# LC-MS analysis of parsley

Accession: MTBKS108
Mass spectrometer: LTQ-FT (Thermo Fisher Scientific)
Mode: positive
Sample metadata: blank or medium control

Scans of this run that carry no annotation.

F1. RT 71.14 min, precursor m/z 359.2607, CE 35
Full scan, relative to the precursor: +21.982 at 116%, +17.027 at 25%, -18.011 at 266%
(341.3033, 100);(323.2574, 12)
(265.2890, 11);(251.2798, 9)
(317.7814, 6);(314.7043, 5)
(296.3091, 5);(313.3419, 4)
(247.2502, 3)

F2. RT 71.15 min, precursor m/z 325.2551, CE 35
(269.2617, 100);(268.2160, 24)
(307.3114, 23);(213.1194, 3)

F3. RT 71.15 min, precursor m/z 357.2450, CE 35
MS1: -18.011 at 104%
(339.3293, 100);(315.7155, 9)
(321.2228, 6)

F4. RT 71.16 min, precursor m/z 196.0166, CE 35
(154.9429, 100);(137.9933, 80)
(184.2324, 14);(178.1300, 12)
(139.0574, 11);(153.0506, 11)
(109.9706, 7);(135.1373, 6)
(151.9903, 6);(177.1989, 6)
(80.9078, 5);(172.9855, 5)
(179.1561, 4)

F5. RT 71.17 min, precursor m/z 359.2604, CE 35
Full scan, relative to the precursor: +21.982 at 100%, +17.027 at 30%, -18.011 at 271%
(341.3997, 100);(323.3416, 10)
(251.2168, 6);(247.2522, 5)
(312.7276, 4);(317.9798, 4)
(317.2939, 3)

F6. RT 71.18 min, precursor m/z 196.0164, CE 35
(154.9411, 100);(138.0694, 81)
(183.7954, 14);(139.1432, 13)
(110.1101, 7);(177.1140, 6)
(166.9490, 5);(178.2248, 5)
(172.8815, 4);(168.0099, 4)
(136.9530, 4);(152.0183, 4)
(119.1083, 4);(161.1561, 4)
(96.0568, 3);(180.2234, 3)

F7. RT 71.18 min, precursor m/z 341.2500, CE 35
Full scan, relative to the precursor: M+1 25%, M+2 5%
(324.3108, 100);(323.3210, 74)
(121.0645, 4);(135.0802, 4)
(300.9961, 4);(161.0294, 4)

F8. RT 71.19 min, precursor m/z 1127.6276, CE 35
(1109.7240, 100);(980.7781, 57)
(1122.7493, 47);(1091.8790, 44)
(802.3326, 35);(1076.7874, 34)
(1108.4998, 23);(1125.6968, 22)
(1066.0536, 15);(786.0416, 15)
(1100.1396, 10);(1011.2949, 10)

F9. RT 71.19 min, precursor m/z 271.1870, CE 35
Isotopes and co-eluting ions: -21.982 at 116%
(253.2002, 100);(147.1591, 12)
(171.0370, 8);(156.9579, 7)
(143.0781, 7);(129.0549, 6)
(197.2183, 6);(211.2693, 6)
(109.0093, 5);(230.1486, 5)
(155.0701, 4);(225.0647, 4)
(207.9566, 3);(118.9424, 3)
(165.0814, 3);(158.0782, 3)
(97.0027, 3);(123.0371, 3)

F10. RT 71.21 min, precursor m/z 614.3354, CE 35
(595.8421, 100);(562.2648, 23)
(578.1448, 22);(567.2941, 20)
(597.3138, 16);(572.5879, 15)
(361.0780, 14);(522.1346, 14)
(581.5295, 13);(396.4210, 13)
(552.7469, 12);(558.2197, 11)
(523.6434, 10);(441.1639, 10)
(594.6872, 9);(591.4436, 9)
(568.1261, 9);(408.7814, 9)
(493.2296, 9);(605.3336, 8)
(579.3121, 8);(509.8738, 8)

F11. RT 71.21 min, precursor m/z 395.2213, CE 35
(377.3624, 100);(376.7405, 10)
(349.4146, 5)

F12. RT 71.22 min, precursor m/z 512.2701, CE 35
(494.3421, 100);(495.4116, 84)
(493.2805, 71);(452.2014, 57)
(466.2888, 39);(441.3235, 34)
(366.9352, 33);(351.1526, 32)
(321.0052, 32);(281.3468, 31)
(474.1651, 28);(396.3759, 25)
(449.3204, 25);(376.4523, 25)
(430.1234, 24);(186.0002, 24)
(489.5894, 24);(453.7645, 23)
(390.9599, 23);(394.3484, 22)
(372.3867, 20);(341.7838, 20)

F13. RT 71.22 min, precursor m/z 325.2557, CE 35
(269.1786, 100);(268.1288, 30)
(307.2668, 27);(247.2327, 8)

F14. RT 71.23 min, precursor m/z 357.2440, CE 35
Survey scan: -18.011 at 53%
(339.3208, 100);(321.2556, 7)
(315.7234, 7);(348.2019, 4)
(245.2757, 3)

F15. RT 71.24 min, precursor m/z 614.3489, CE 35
(596.2874, 100);(595.6459, 93)
(593.4380, 76);(590.9644, 73)
(597.0967, 65);(570.3018, 63)
(568.5873, 44);(567.9374, 43)
(235.2654, 38);(603.6894, 37)
(604.9630, 36);(470.3732, 35)
(465.8085, 30);(266.0906, 30)
(516.4600, 29);(479.7228, 27)
(394.1066, 27);(579.0632, 26)
(397.4744, 23);(209.1884, 21)
(347.3577, 21);(228.2442, 19)

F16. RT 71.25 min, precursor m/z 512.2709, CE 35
(494.5505, 100);(471.0170, 57)
(493.6718, 55);(466.1118, 43)
(468.6756, 37);(497.7621, 33)
(489.3842, 31);(496.3469, 30)
(144.1804, 28);(495.3586, 27)
(485.8389, 24);(453.4409, 20)
(480.4700, 19);(205.2328, 19)
(471.9509, 18);(275.3121, 14)
(287.2708, 14);(323.0444, 14)
(391.1929, 12);(502.7307, 11)
(466.7994, 11);(159.0627, 10)

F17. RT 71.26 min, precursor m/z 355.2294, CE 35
(337.2856, 100);(314.0110, 23)
(336.4066, 21);(243.1726, 7)
(313.3670, 7);(319.3176, 5)
(267.0118, 5);(331.1047, 4)
(331.8418, 3)

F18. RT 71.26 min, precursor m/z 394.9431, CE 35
(377.3588, 100);(376.1675, 11)
(337.2038, 6)

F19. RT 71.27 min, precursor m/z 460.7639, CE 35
(442.2877, 100);(443.1873, 50)
(414.0890, 29);(425.5003, 24)
(419.2290, 23);(403.3607, 21)
(411.3498, 20);(431.8239, 19)
(397.2791, 18);(415.1074, 17)
(416.3924, 15);(350.1017, 14)
(398.2764, 11);(420.1228, 9)
(448.4649, 9);(430.2404, 9)
(443.9757, 8);(326.7130, 8)
(239.1696, 7);(385.9544, 7)
(265.1162, 6);(315.3167, 6)

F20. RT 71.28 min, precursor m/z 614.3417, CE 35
(595.7157, 100);(596.4649, 84)
(568.0581, 32);(590.9295, 24)
(287.0018, 18);(551.7961, 17)
(322.2166, 17);(573.3476, 15)
(563.6136, 13);(565.7596, 11)
(268.2284, 11);(578.0765, 11)
(425.2542, 11);(553.3820, 11)
(442.4287, 10);(412.1283, 9)
(577.1016, 9);(597.2543, 9)
(273.0969, 7);(559.0504, 7)
(509.1490, 7);(428.1145, 6)

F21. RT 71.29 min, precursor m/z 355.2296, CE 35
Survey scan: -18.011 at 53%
(337.3949, 100);(313.8524, 32)
(327.3800, 8);(267.1197, 5)
(331.9996, 4);(261.2987, 4)
(319.2173, 4);(331.1224, 3)
(243.2001, 3)

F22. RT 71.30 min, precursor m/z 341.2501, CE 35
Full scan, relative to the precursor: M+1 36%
(324.3673, 100);(323.3286, 69)
(121.0605, 4);(161.1328, 3)
(135.0679, 3);(313.7586, 3)

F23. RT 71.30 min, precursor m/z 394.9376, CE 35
(377.3739, 100);(337.3289, 8)
(349.1841, 5)

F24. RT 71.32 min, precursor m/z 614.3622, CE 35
(595.3254, 100);(596.2802, 65)
(371.3070, 57);(591.4687, 55)
(579.1588, 48);(567.7126, 47)
(528.7195, 45);(534.7424, 38)
(611.6224, 36);(584.1672, 36)
(605.4111, 35);(415.2536, 35)
(551.6387, 35);(561.0113, 29)
(267.0497, 28);(562.9486, 26)
(572.6722, 26);(533.2771, 24)
(412.2686, 23);(337.1931, 22)
(431.0009, 19);(443.2315, 19)

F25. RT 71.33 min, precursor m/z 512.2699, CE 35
(494.0996, 100);(441.4977, 50)
(452.7184, 38);(470.9327, 37)
(496.2958, 31);(182.9845, 30)
(494.8828, 28);(502.5076, 27)
(454.4535, 24);(406.1910, 21)
(311.9124, 18);(422.3546, 17)
(484.8818, 16);(436.4550, 15)
(476.2549, 15);(198.8265, 14)
(372.3076, 14);(471.9995, 13)
(292.8915, 13);(340.1121, 13)
(432.0107, 13);(248.9562, 12)

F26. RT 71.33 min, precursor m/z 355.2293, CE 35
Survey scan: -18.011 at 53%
(337.2786, 100);(313.7421, 29)
(267.1446, 5);(319.2150, 4)
(295.3250, 3)

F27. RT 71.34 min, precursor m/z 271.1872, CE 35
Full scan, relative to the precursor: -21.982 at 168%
(253.2455, 100);(230.0083, 10)
(165.0387, 9);(171.1136, 8)
(142.9424, 7);(140.9853, 7)
(157.1097, 6);(147.0820, 6)
(193.1429, 6);(235.1791, 5)
(225.2648, 5);(154.9232, 5)
(243.1290, 4);(213.1445, 4)
(121.0198, 4);(175.2287, 4)
(161.1743, 4);(229.2020, 4)
(187.1924, 3);(177.0331, 3)
(183.0882, 3)

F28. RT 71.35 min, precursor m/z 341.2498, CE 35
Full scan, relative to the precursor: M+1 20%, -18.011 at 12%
(325.3278, 100);(314.3860, 8)
(307.2816, 3)

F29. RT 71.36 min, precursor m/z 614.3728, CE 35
(596.0550, 100);(596.7565, 74)
(567.6150, 56);(573.8803, 26)
(597.7440, 25);(327.3105, 23)
(580.5572, 19);(525.5263, 18)
(457.5366, 18);(315.9488, 18)
(568.7574, 17);(539.9317, 16)
(537.4570, 16);(489.2489, 14)
(550.9954, 14);(453.5448, 13)
(555.1502, 12);(339.3074, 12)
(590.8486, 12);(459.3313, 11)
(526.7783, 11);(497.3869, 10)

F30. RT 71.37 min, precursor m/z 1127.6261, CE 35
(939.7800, 100);(1095.4713, 89)
(951.5897, 72);(1103.6343, 40)
(1055.6084, 22);(1109.7692, 11)

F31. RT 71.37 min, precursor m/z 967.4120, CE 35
(947.0400, 100);(887.3710, 84)
(808.0001, 65);(913.5812, 59)
(955.5251, 46);(909.8503, 40)
(671.5051, 38);(949.7017, 37)
(931.3627, 28);(848.9623, 26)
(884.7372, 24);(948.5278, 24)
(621.7161, 21);(891.7240, 13)

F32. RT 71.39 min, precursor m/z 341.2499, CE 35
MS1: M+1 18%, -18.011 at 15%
(325.1954, 100)

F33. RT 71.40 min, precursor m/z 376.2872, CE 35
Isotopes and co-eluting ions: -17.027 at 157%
(358.8859, 100);(357.7879, 96)
(335.0046, 62);(341.3511, 45)
(272.2799, 40);(355.3680, 37)
(293.0609, 30);(247.2566, 24)
(361.1371, 22);(340.1453, 21)
(238.8326, 20);(151.0336, 19)
(313.2396, 18);(320.1214, 17)
(327.4016, 17);(312.3654, 16)
(352.3736, 16);(334.1581, 16)
(332.9777, 15);(224.9523, 15)
(349.3398, 14);(306.3583, 14)

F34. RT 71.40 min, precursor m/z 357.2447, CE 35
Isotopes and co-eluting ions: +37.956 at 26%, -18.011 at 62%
(339.2951, 100);(315.9002, 16)
(263.1994, 6);(321.2513, 5)

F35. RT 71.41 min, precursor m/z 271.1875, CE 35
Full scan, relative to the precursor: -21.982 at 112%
(253.1616, 100);(143.0210, 10)
(235.1801, 9);(229.9433, 8)
(171.1512, 8);(157.0716, 8)
(211.2262, 8);(229.0539, 6)
(120.9766, 6);(225.1933, 5)
(243.1766, 5);(96.9913, 5)
(95.0046, 5);(155.0560, 5)
(147.0716, 4);(193.2011, 4)
(187.2326, 3);(183.0087, 3)
(76.9335, 3);(197.0959, 3)

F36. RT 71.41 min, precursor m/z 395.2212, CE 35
(377.2452, 100);(301.2253, 5)
(335.1295, 4);(378.3432, 4)
(353.8835, 3)

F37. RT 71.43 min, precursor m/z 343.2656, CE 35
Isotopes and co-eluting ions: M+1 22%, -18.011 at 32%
(325.2843, 100);(307.3100, 4)

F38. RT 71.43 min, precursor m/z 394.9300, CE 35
(377.4053, 100);(348.2381, 5)

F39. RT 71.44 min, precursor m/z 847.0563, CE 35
(828.2678, 100);(828.9634, 75)
(837.6202, 48);(780.6385, 47)
(767.2961, 37);(714.7628, 35)
(844.9542, 27);(472.1319, 25)
(838.3960, 24);(801.5648, 23)
(588.8976, 17);(359.0096, 15)
(536.5346, 12);(787.6781, 10)
(773.7498, 7);(830.0043, 5)
(769.1992, 5);(487.3862, 5)
(411.2217, 4);(733.8852, 4)
(800.1102, 4)

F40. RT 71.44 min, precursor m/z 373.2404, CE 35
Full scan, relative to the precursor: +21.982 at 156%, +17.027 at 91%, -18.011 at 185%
(355.3120, 100);(331.7192, 20)
(279.3447, 17);(267.2841, 13)
(337.3654, 13);(364.1559, 11)
(269.2747, 11);(327.2107, 10)
(357.2245, 9);(285.8412, 8)
(328.2211, 8);(226.9879, 6)
(130.9904, 6);(211.0476, 4)
(352.4121, 4);(345.1829, 4)
(342.7504, 4);(121.0083, 4)
(296.2747, 4);(281.3067, 3)
(274.9862, 3);(314.7652, 3)

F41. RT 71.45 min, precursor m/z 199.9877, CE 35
(158.9074, 100);(84.0249, 4)
(83.0968, 3)

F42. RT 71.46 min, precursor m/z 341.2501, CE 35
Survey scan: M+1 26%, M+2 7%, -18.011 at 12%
(323.2446, 100);(247.2981, 5)
(121.0738, 4);(135.1369, 4)

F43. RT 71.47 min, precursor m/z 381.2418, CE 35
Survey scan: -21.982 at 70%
(363.2660, 100);(362.3034, 5)
(339.9745, 3);(335.3916, 3)

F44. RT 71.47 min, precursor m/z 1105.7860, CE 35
(1087.1041, 100);(1041.0265, 93)
(1069.5891, 72);(513.2195, 43)
(807.4819, 38);(1088.0411, 38)
(1079.5527, 35);(1058.9866, 33)
(933.6138, 27);(1089.0726, 25)
(1052.3932, 20)

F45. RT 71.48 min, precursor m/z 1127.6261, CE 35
(1096.9932, 100);(1119.0208, 69)
(1099.8840, 35);(1065.7656, 32)
(944.8766, 23);(868.4137, 22)
(889.2839, 21);(1081.3835, 16)

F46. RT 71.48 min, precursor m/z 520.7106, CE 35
(502.4528, 100);(447.4477, 39)
(503.2952, 29);(474.9509, 29)
(485.5242, 22);(461.8475, 19)
(511.4153, 14);(388.3510, 12)
(265.1970, 12);(309.3359, 11)
(315.8815, 10);(478.8773, 10)
(463.4316, 9);(305.1203, 8)
(493.2858, 8);(439.1188, 8)
(313.0408, 7);(517.9186, 7)
(339.1790, 6);(380.9556, 6)
(445.3152, 6);(426.2514, 6)

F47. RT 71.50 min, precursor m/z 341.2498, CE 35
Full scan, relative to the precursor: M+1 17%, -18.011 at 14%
(323.2449, 100);(247.2964, 6)
(135.0383, 4);(121.0176, 4)

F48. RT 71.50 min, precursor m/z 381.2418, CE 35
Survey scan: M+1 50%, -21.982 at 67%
(363.3759, 100);(362.2527, 5)
(339.8208, 4);(318.2631, 3)

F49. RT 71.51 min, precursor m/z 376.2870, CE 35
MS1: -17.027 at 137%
(334.9117, 100);(358.2130, 71)
(359.1866, 67);(341.2635, 51)
(357.3458, 46);(313.2994, 20)
(316.2398, 17);(271.1685, 16)
(303.8421, 15);(348.2923, 13)
(367.8479, 13);(326.8425, 11)
(347.3885, 11);(195.1138, 9)
(250.3009, 9);(333.2844, 9)
(224.8073, 8);(344.1823, 7)
(346.3215, 7);(350.4200, 6)
(233.2835, 6);(167.1677, 5)

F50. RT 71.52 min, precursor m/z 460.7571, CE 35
(442.2281, 100);(443.3321, 80)
(397.3972, 45);(418.9718, 36)
(424.6784, 32);(414.2896, 29)
(353.3530, 14);(401.4716, 13)
(415.3647, 13);(426.4449, 10)
(374.3557, 10);(192.9594, 10)
(446.1349, 9);(360.1310, 9)
(417.3913, 7);(373.0496, 7)
(432.2685, 6);(310.2382, 6)
(229.0430, 6);(331.3882, 6)
(354.2544, 6);(305.2350, 5)

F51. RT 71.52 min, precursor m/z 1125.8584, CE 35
(1107.3057, 100);(1095.4285, 86)
(900.4795, 56);(1108.2612, 46)
(1040.4547, 33);(1066.3739, 19)
(966.9128, 12);(634.1285, 12)

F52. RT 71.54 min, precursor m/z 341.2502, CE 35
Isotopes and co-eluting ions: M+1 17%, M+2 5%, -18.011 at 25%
(323.2728, 100);(247.2541, 6)
(135.1312, 5);(305.2601, 4)
(121.0649, 3)

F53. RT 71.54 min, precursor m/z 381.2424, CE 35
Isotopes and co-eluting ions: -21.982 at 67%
(363.3434, 100);(339.9029, 7)
(321.1859, 4);(372.8077, 3)

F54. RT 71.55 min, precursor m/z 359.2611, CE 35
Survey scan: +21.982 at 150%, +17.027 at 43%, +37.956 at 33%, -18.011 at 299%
(341.3459, 100);(340.3727, 32)
(323.2194, 9);(265.2848, 6)
(312.9574, 5);(318.0883, 5)

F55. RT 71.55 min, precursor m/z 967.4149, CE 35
(941.7433, 100);(931.2553, 70)
(932.7752, 61);(863.7103, 52)
(949.7360, 50);(722.2856, 37)
(907.5018, 37);(948.5162, 32)
(892.7211, 26);(839.8682, 23)
(879.4533, 22);(924.2315, 20)

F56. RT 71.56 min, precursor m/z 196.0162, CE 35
(138.0214, 100);(139.0188, 19)
(177.0225, 16);(151.9068, 9)
(178.0086, 7);(150.9785, 7)
(134.0447, 6);(136.9688, 5)
(111.1516, 4);(150.0733, 4)
(173.0588, 3);(168.0364, 3)
(152.9762, 3)

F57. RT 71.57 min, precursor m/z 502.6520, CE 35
(484.5751, 100);(485.4249, 66)
(471.6638, 41);(455.9208, 38)
(458.3847, 30);(430.8285, 27)
(415.4907, 23);(467.2650, 20)
(404.0614, 18);(445.7307, 17)
(224.9211, 17);(309.2100, 15)
(457.3805, 14);(358.0791, 14)
(413.5018, 13);(443.4145, 13)
(390.2795, 11);(441.1066, 11)
(359.1434, 11);(423.9188, 10)
(469.2944, 10);(444.6713, 10)

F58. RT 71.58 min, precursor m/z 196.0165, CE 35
(154.9674, 100);(137.9772, 84)
(177.0365, 19);(139.0301, 13)
(178.2118, 10);(151.9682, 8)
(135.1096, 8);(151.0699, 8)
(133.0185, 4);(110.0119, 3)

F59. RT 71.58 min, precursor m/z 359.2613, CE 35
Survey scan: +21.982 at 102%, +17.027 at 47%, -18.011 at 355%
(341.3179, 100);(265.3191, 8)
(251.2609, 7);(313.2245, 6)
(323.1774, 6);(317.9622, 4)
(275.9758, 3)

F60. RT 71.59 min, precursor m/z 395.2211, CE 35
(377.3060, 100);(337.3192, 6)
